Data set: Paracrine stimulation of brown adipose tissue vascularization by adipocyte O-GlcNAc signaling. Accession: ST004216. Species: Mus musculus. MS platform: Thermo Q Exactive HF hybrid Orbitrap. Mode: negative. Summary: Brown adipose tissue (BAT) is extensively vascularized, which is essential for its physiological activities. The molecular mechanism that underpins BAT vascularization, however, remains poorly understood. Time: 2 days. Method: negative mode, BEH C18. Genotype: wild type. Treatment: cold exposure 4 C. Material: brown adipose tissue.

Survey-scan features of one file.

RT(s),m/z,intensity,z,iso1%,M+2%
609,135.0453,1.3e4,-,-,-
610,265.1476,2.8e5,-,-,-
610,179.0351,1.2e5,-,-,-
610,263.1650,8.3e4,1,18,-
610,87.0087,7.3e4,-,-,-
610,204.1241,7.1e4,-,-,-
610,459.2933,6.6e4,-,-,-
610,145.0507,6.2e4,-,-,-
610,137.0245,4.9e4,-,-,-
610,112.9716,4.1e4,-,-,-
610,651.5399,3.9e4,-,-,-
610,309.1740,3.6e4,-,-,-
610,580.3620,3.4e4,-,-,-
610,341.2695,3.2e4,-,-,-
610,381.2595,3.2e4,-,-,-
610,119.0350,2.1e4,-,-,-
610,888.5725,2.0e4,-,-,-
610,81.2975,2.0e4,-,-,-
610,283.1910,1.9e4,-,-,-
610,99.9258,1.7e4,-,-,-
610,177.0405,1.7e4,-,-,-
610,323.1684,1.5e4,-,-,-
610,116.9209,1.5e4,-,-,-
610,213.9638,1.4e4,-,-,-
610,135.0313,1.4e4,-,-,-
610,321.2103,1.4e4,-,-,-
610,174.9200,1.3e4,-,-,-
610,190.1085,1.6e5,1,10,-
610,277.1808,1.3e5,1,20,-
610,449.3034,5.2e4,-,-,-
610,635.5267,3.7e4,-,-,-
610,180.0337,3.2e4,-,-,-
610,116.0354,3.0e4,-,-,-
610,180.9852,2.6e4,-,-,-
610,966.5693,2.6e4,-,-,-
610,104.0353,2.2e4,-,-,-
610,832.5131,2.1e4,-,-,-
610,381.2469,1.9e4,-,-,-
610,95.9523,1.7e4,-,-,-
610,213.1132,1.7e4,-,-,-
610,429.3030,1.5e4,-,-,-
610,267.1434,1.4e4,-,-,-
610,255.1965,1.3e4,-,-,-
610,353.2003,1.3e4,-,-,-
610,243.1794,1.3e4,-,-,-
611,248.9603,2.1e5,-,-,-
611,714.5099,1.5e5,1,50,-
611,766.5428,1.5e5,-,-,-
611,316.9478,1.2e5,-,-,-
611,180.9731,1.2e5,-,-,-
611,126.9051,8.2e4,-,-,-
611,351.2903,7.8e4,-,-,-
611,852.5797,6.3e4,1,44,-
611,113.9890,4.8e4,-,-,-
611,384.9350,3.3e4,-,-,-
611,735.5205,3.1e4,-,-,-
611,183.0101,2.5e4,-,-,-
611,313.2745,2.0e4,-,-,-
611,199.1339,1.5e4,-,-,-
611,128.0102,1.3e4,-,-,-
612,585.5100,1.8e5,1,38,9
612,666.5368,1.4e5,-,-,-
612,492.3088,1.1e5,1,31,-
612,391.2076,8.0e4,-,-,-
612,256.2282,7.4e4,-,-,-
612,459.1950,5.5e4,-,-,-
612,97.0118,3.1e4,-,-,-
612,130.0510,3.0e4,-,-,-
612,772.3275,2.9e4,-,-,-
612,508.3035,2.6e4,-,-,-
612,693.5511,2.3e4,-,-,-
612,527.1816,2.2e4,-,-,-
612,77.7935,1.9e4,-,-,-
612,98.9391,1.6e4,-,-,-
612,151.0402,1.6e4,-,-,-
612,94.3198,1.6e4,-,-,-
612,136.9914,1.5e4,-,-,-
612,215.1651,1.5e4,-,-,-
612,405.3036,1.4e4,-,-,-
612,84.8014,1.4e4,-,-,-
612,94.9903,1.3e4,-,-,-
612,301.2383,2.4e5,1,16,-
612,355.1581,8.3e4,-,-,-
612,454.3535,6.0e4,-,-,-
612,552.3659,5.9e4,1,41,-
612,416.2029,4.5e4,-,-,-
612,611.5271,3.9e4,-,-,-
612,511.4725,3.5e4,-,-,-
612,179.0562,3.4e4,-,-,-
612,146.0824,3.2e4,-,-,-
612,144.9235,3.0e4,-,-,-
612,152.9864,2.7e4,-,-,-
612,168.9488,2.5e4,-,-,-
612,114.9899,1.9e4,-,-,-
612,298.2468,1.9e4,-,-,-
612,834.5277,1.6e4,-,-,-
612,771.5218,1.6e4,-,-,-
612,433.2592,1.5e4,-,-,-
612,283.1370,1.4e4,-,-,-
612,613.3372,1.4e4,-,-,-
612,115.0037,1.4e4,-,-,-
612,183.0333,1.3e4,-,-,-
613,450.2986,1.8e5,1,25,-
613,642.3632,8.9e4,1,32,-
613,201.1132,4.3e4,-,-,-
613,585.3549,2.4e4,-,-,-
613,339.2539,1.7e4,-,-,-
613,442.1661,1.6e4,-,-,-
613,228.1603,1.4e4,-,-,-
613,233.0066,1.4e4,-,-,-
613,541.4575,3.3e5,1,33,6
613,531.4288,9.9e4,-,-,-
613,896.5662,4.9e4,-,-,-
613,207.0510,4.8e4,-,-,-
613,464.3143,3.9e4,-,-,-
613,279.2430,3.1e4,-,-,-
613,150.0020,1.8e4,-,-,-
613,167.0350,1.6e4,-,-,-
613,964.5535,1.5e4,-,-,-
614,533.2851,1.2e5,1,31,-
614,423.2514,6.5e4,1,25,-
614,116.3265,5.2e4,-,-,-
614,612.3530,4.1e4,-,-,-
614,558.4492,3.6e4,-,-,-
614,233.0469,3.4e4,-,-,-
614,601.2732,2.4e4,-,-,-
614,116.3278,1.8e4,-,-,-
615,558.3336,4.4e4,-,-,-
615,249.9757,1.9e4,-,-,-
616,70.3133,3.5e5,-,-,-
616,133.9918,4.2e4,-,-,-
616,208.1455,1.6e4,-,-,-
616,484.9537,1.3e4,-,-,-
616,566.3464,1.4e5,1,37,-
616,719.5651,1.2e5,1,49,-
616,488.3140,1.1e5,-,-,-
616,181.0718,7.8e4,-,-,-
616,485.2102,6.0e4,-,-,-
617,637.5419,2.8e5,1,36,-
617,417.2231,1.6e5,1,21,-
617,351.2902,1.5e5,-,-,-
617,857.5223,7.8e4,1,45,-
617,353.2155,7.4e4,-,-,-
617,96.9696,6.4e4,-,-,-
617,94.9808,6.1e4,-,-,-
617,125.0008,5.3e4,-,-,-
617,269.2120,5.1e4,-,-,-
617,468.1818,4.9e4,-,-,-
617,231.9316,4.0e4,-,-,-
617,143.0350,3.3e4,-,-,-
617,367.2305,3.1e4,-,-,-
617,171.0776,3.1e4,-,-,-
618,740.5250,3.5e5,1,35,-
618,204.9731,3.2e5,-,-,-
618,282.2425,3.1e5,-,-,-
618,450.2986,3.1e5,1,17,-
618,828.5781,2.9e5,1,57,-
618,746.5142,2.5e5,1,38,9
618,772.5319,2.3e5,1,55,-
618,279.9490,2.0e5,-,-,-
618,281.9300,1.9e5,-,-,-
618,455.2497,1.9e5,-,-,-
618,282.5564,1.9e5,-,-,-
618,585.4864,1.7e5,1,45,-
618,421.2262,1.5e5,1,22,-
618,70.5648,1.5e5,-,-,-
618,381.1736,1.4e5,-,-,-
618,206.9702,1.1e5,-,-,-
618,613.5241,8.6e4,1,63,-
618,242.1761,8.5e4,-,-,-
618,653.5854,7.5e4,-,-,-
618,596.3565,7.3e4,-,-,-
618,743.5437,6.2e4,-,-,-
618,654.5887,5.8e4,-,-,-
618,183.0101,5.4e4,-,-,-
618,78.9590,5.4e4,-,-,-
618,180.0337,5.3e4,-,-,-
618,152.9864,4.9e4,-,-,-
618,70.8150,4.9e4,-,-,-
618,81.2975,4.2e4,-,-,-
618,77.7935,4.0e4,-,-,-
618,227.1287,3.9e4,-,-,-
618,609.5581,3.9e4,-,-,-
618,508.3252,3.8e4,-,-,-
618,282.5489,3.7e4,-,-,-
618,144.0456,3.6e4,-,-,-
618,144.0667,3.2e4,-,-,-
618,810.5677,2.9e4,-,-,-
618,411.2065,2.7e4,-,-,-
618,716.5168,2.6e4,-,-,-
618,260.0149,2.4e4,-,-,-
618,833.6042,2.2e4,-,-,-
618,764.5268,3.3e5,1,50,-
618,508.3398,2.3e5,1,24,-
618,704.3390,1.4e5,1,34,-
618,282.2400,1.4e5,-,-,-
618,804.6153,1.1e5,-,-,-
618,317.2247,1.0e5,-,-,-
618,186.1136,9.9e4,-,-,-
618,302.9858,9.1e4,-,-,-
